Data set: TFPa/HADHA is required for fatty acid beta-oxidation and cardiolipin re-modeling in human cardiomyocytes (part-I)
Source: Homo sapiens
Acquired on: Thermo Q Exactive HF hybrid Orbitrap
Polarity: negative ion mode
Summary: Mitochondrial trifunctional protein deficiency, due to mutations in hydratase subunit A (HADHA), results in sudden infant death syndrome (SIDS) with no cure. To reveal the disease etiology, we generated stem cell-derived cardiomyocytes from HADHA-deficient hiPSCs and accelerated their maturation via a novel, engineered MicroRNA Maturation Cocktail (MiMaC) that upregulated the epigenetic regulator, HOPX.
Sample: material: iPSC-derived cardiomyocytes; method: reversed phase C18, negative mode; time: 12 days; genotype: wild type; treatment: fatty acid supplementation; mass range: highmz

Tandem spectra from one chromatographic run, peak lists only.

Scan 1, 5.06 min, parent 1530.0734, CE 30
**over 40%** 303.2335 / 281.2494 / 764.5286
**10 to 40%** 304.2544
**up to 10%** 259.2437 / 333.3920 / 125.9303 / 692.2005 / 139.4711 / 390.6486 / 226.6748 / 880.4225 / 81.9807 / 72.7702 / 126.2831

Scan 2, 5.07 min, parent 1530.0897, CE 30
**over 40%** 303.2322 / 281.2485 / 764.5204 / 304.2532
**10 to 40%** 713.1860
**up to 10%** 1306.9713 / 547.4376 / 219.4453 / 1300.9493 / 446.9611 / 294.4830 / 608.2629 / 269.5828 / 216.2162

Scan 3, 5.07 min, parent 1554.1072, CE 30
**over 40%** 304.2646 / 281.2480
**10 to 40%** 304.2209 / 152.9952 / 283.2632 / 701.5162 / 788.5491 / 78.9579 / 338.5595 / 771.1176 / 222.8615 / 188.4697 / 1398.3606 / 112.6140

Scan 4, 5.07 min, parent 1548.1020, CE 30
**over 40%** 303.2339 / 304.2630 / 281.2485 / 304.2231
**10 to 40%** 713.7001 / 764.5206 / 944.4367 / 379.4182 / 74.3795 / 1312.1536 / 573.8007 / 376.0547 / 125.8134 / 349.5148 / 233.6141

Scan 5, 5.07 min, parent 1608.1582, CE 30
**over 40%** 304.2590
**10 to 40%** 750.5442 / 305.2491 / 303.2336 / 768.5543 / 711.2780 / 623.1665 / 153.6938 / 1056.8643 / 188.8018 / 1051.3376 / 466.1149 / 1185.1503 / 102.7861 / 72.0737 / 170.3636 / 96.1988

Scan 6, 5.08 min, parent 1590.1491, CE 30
**over 40%** 304.2431 / 303.2339
**10 to 40%** 713.1084 / 750.5408 / 712.9847 / 751.5506 / 399.1155 / 189.9714 / 358.7958 / 83.6951 / 91.0457

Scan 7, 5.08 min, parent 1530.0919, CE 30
**over 40%** 304.2323 / 303.2319
**10 to 40%** 711.2512 / 281.2502 / 302.1320 / 245.9105 / 580.0700 / 981.3225 / 310.5254 / 224.2896 / 264.5041 / 74.1902 / 233.9587 / 71.8794 / 79.7724

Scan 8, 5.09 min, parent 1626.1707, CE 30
**over 40%** 304.2475
**10 to 40%** 305.2504 / 600.8654 / 255.2331 / 1374.9497 / 569.9275 / 77.8619

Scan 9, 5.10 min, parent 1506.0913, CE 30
**over 40%** 279.2333 / 281.2492 / 740.5229
**10 to 40%** 304.2303 / 712.9223
**up to 10%** 280.0637 / 182.0634 / 322.5000 / 112.7694 / 81.6595 / 81.6453 / 162.8682

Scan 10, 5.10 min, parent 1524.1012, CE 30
**over 40%** 279.2332 / 281.2492 / 740.5211
**10 to 40%** 304.2387
**up to 10%** 711.3063 / 957.8814 / 973.6802 / 448.2614 / 1367.8522 / 901.3230 / 265.2737 / 117.6855 / 372.7729 / 344.0572 / 538.8040 / 266.6462 / 117.1600 / 509.5878 / 80.4608

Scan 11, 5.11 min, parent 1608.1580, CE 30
**over 40%** 304.2365 / 305.2489 / 303.2337 / 750.5460
**10 to 40%** 768.5580 / 711.2922 / 255.2332 / 1519.2917 / 169.4723 / 97.2799 / 246.6624 / 78.1215 / 102.4534 / 697.6517 / 121.7869 / 378.4858 / 117.3621

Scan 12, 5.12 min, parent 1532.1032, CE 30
**over 40%** 279.2327 / 281.2478 / 304.2508 / 740.5213
**10 to 40%** 617.8339 / 79.2555
**up to 10%** 928.2328 / 496.5728 / 71.6018 / 294.7476 / 330.3574 / 76.8849

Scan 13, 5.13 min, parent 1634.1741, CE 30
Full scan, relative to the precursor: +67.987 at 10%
**over 40%** 304.2422
**10 to 40%** 713.9947 / 612.3762 / 259.0021 / 336.8663 / 142.9332 / 241.4455 / 92.0989 / 300.7053 / 148.3756 / 114.5468 / 112.2187 / 76.7061 / 73.8221 / 73.9610

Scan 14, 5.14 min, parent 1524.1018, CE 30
**over 40%** 279.2342 / 304.2404 / 281.2485
**10 to 40%** 740.5231 / 711.3416 / 233.6297 / 1508.4395 / 711.2064 / 120.0272 / 848.3837 / 302.9648 / 96.2038 / 320.0157 / 235.6636 / 186.0907
**up to 10%** 143.6770

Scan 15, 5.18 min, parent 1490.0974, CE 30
**over 40%** 303.2331 / 722.5163
**10 to 40%** 304.2369
**up to 10%** 436.2833 / 491.4915 / 200.0545 / 83.1020 / 181.9250 / 134.1752

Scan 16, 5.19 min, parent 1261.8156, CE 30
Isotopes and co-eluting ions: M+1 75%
**over 40%** 290.0880 / 87.0077 / 304.2406 / 1261.8059
**10 to 40%** 711.2843 / 776.0063 / 138.0558 / 282.1537

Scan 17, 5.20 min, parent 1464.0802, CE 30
**over 40%** 303.2336 / 722.5146
**10 to 40%** 304.2376 / 711.2339 / 471.1224 / 204.8277
**up to 10%** 632.2925

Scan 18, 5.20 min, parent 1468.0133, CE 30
**over 40%** 303.2340 / 304.2427 / 722.5127
**10 to 40%** 711.2878 / 436.2841
**up to 10%** 1217.7933 / 158.8191 / 450.9773 / 395.8390 / 123.9477 / 132.9983

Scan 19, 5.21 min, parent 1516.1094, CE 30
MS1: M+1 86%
**over 40%** 303.2336 / 722.5142 / 304.2385
**10 to 40%** 527.2667
**up to 10%** 828.1787 / 408.7271 / 314.5891 / 111.7761 / 711.3477 / 77.1405 / 90.6723 / 638.5898 / 108.7050 / 202.5851

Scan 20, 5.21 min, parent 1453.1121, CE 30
**over 40%** 303.2331 / 722.5118
**10 to 40%** 304.2348
**up to 10%** 711.2610 / 470.5704 / 781.6259 / 670.8090 / 142.8998

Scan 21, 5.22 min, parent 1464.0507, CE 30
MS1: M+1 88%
**over 40%** 303.2349 / 304.2427
**10 to 40%** 722.5114 / 711.2287 / 740.5140 / 209.1527 / 1176.4860 / 121.0175 / 74.0217 / 305.2463 / 150.9743

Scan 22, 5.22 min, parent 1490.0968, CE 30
**over 40%** 303.2331 / 722.5188
**10 to 40%** 304.2583
**up to 10%** 871.6545 / 115.9426 / 259.2429 / 340.9146 / 166.0723 / 376.4156 / 577.1071 / 89.0271

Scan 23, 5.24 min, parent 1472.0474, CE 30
**over 40%** 303.2327 / 748.5298 / 722.5110
**10 to 40%** 329.2499 / 436.2844 / 304.2569 / 418.2737 / 78.9577
**up to 10%** 712.4350 / 259.2446 / 196.0385 / 523.1498 / 462.2987 / 105.0794 / 91.8706 / 286.7319 / 239.2374

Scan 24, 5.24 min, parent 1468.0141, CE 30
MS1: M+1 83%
**over 40%** 303.2350 / 304.2459 / 722.5156
**10 to 40%** 712.9733 / 710.0686

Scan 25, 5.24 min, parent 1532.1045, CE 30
**over 40%** 303.2330 / 722.5095
**10 to 40%** 304.2567 / 711.3442 / 711.2141 / 436.2827 / 315.9816 / 82.0565
**up to 10%** 186.6391 / 81.0593 / 97.5915 / 80.8105

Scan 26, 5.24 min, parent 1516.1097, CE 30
**over 40%** 303.2324 / 722.5145 / 304.2416
**10 to 40%** 436.2838
**up to 10%** 712.8616 / 72.5523 / 712.7340 / 91.0300 / 79.9909 / 112.2198

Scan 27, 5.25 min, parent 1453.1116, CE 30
**over 40%** 303.2330 / 722.5142
**10 to 40%** 436.2835
**up to 10%** 418.2731 / 78.9577 / 304.2635 / 259.2429 / 140.0109 / 712.5403 / 966.3149 / 856.0095 / 582.1870 / 671.5035 / 169.9185 / 104.8874

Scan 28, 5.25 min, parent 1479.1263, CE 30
**over 40%** 303.2324 / 748.5302 / 329.2492
**10 to 40%** 304.2527 / 78.9577
**up to 10%** 627.9843 / 155.8728 / 711.3683 / 402.0995 / 401.0895

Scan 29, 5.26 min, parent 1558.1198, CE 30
**over 40%** 303.2330 / 748.5312
**10 to 40%** 304.2321 / 711.3258 / 281.9557 / 94.0925 / 177.8096 / 108.1970 / 260.6254 / 255.8885 / 132.6219

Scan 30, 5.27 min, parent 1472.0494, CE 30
**over 40%** 303.2330
**10 to 40%** 748.5280 / 722.5148
**up to 10%** 436.2834 / 462.2978 / 259.2436 / 329.2489 / 304.2473 / 78.9577 / 196.0371 / 140.0108 / 418.2725 / 444.2889 / 616.9516 / 205.1971 / 239.2388 / 804.7485 / 479.0058 / 888.9519 / 548.9886 / 176.9777

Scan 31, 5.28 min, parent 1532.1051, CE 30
**over 40%** 303.2327 / 304.2438
**10 to 40%** 722.5141 / 1212.3733 / 1365.9451
**up to 10%** 89.6310 / 481.1975 / 71.7788 / 712.9714 / 93.5876

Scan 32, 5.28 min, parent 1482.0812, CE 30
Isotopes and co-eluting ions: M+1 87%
**over 40%** 303.2333 / 748.5322
**10 to 40%** 304.2534 / 462.2989
**up to 10%** 712.9335 / 750.5404 / 748.4009 / 78.9581 / 266.2390

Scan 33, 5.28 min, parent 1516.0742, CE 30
**over 40%** 304.2370 / 303.2342 / 305.2507
**10 to 40%** 748.5274 / 766.5422 / 713.6675 / 281.2490 / 465.8178 / 773.6190 / 920.9609 / 170.9501 / 442.9521 / 117.5832 / 224.2914 / 86.9082 / 143.9643 / 82.0445 / 233.4336

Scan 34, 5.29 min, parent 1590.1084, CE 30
**over 40%** 304.2475
**10 to 40%** 740.2456 / 711.3840 / 1146.3464 / 1113.7662 / 786.3656 / 307.3411

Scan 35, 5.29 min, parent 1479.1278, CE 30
**over 40%** 303.2333 / 748.5298
**10 to 40%** 304.2428 / 462.2992
**up to 10%** 259.2426 / 712.4068 / 196.0385 / 78.9583 / 140.0108 / 373.9096 / 1242.3558 / 777.6293 / 409.8267 / 187.0203 / 167.9705

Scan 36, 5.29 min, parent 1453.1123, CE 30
**over 40%** 303.2327 / 304.2311
**10 to 40%** 711.3112 / 722.5102 / 629.0223 / 1397.2007 / 831.3229 / 1443.6111 / 88.9503

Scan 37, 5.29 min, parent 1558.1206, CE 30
**over 40%** 303.2337 / 748.5308 / 304.2512
**10 to 40%** 462.3017
**up to 10%** 161.6902 / 870.4667 / 229.1422 / 643.5703 / 1053.3278 / 381.4608 / 126.2720 / 165.9254 / 101.4674

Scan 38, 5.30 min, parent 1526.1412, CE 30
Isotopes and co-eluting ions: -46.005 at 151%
**over 40%** 255.2326
**10 to 40%** 718.5419 / 304.2423
**up to 10%** 434.0558 / 711.3692 / 553.8990 / 220.2928 / 1244.3210

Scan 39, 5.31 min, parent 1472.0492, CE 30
**over 40%** 303.2333 / 304.2563
**10 to 40%** 748.5249 / 712.8781 / 304.2206 / 722.5206 / 223.0230
**up to 10%** 103.0689 / 337.7513

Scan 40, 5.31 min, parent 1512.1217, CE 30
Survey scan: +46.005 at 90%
**over 40%** 255.2327 / 718.5416
**10 to 40%** 304.2309 / 304.2711
**up to 10%** 711.3621 / 855.2527 / 79.7898 / 302.3601 / 178.1190 / 76.8777
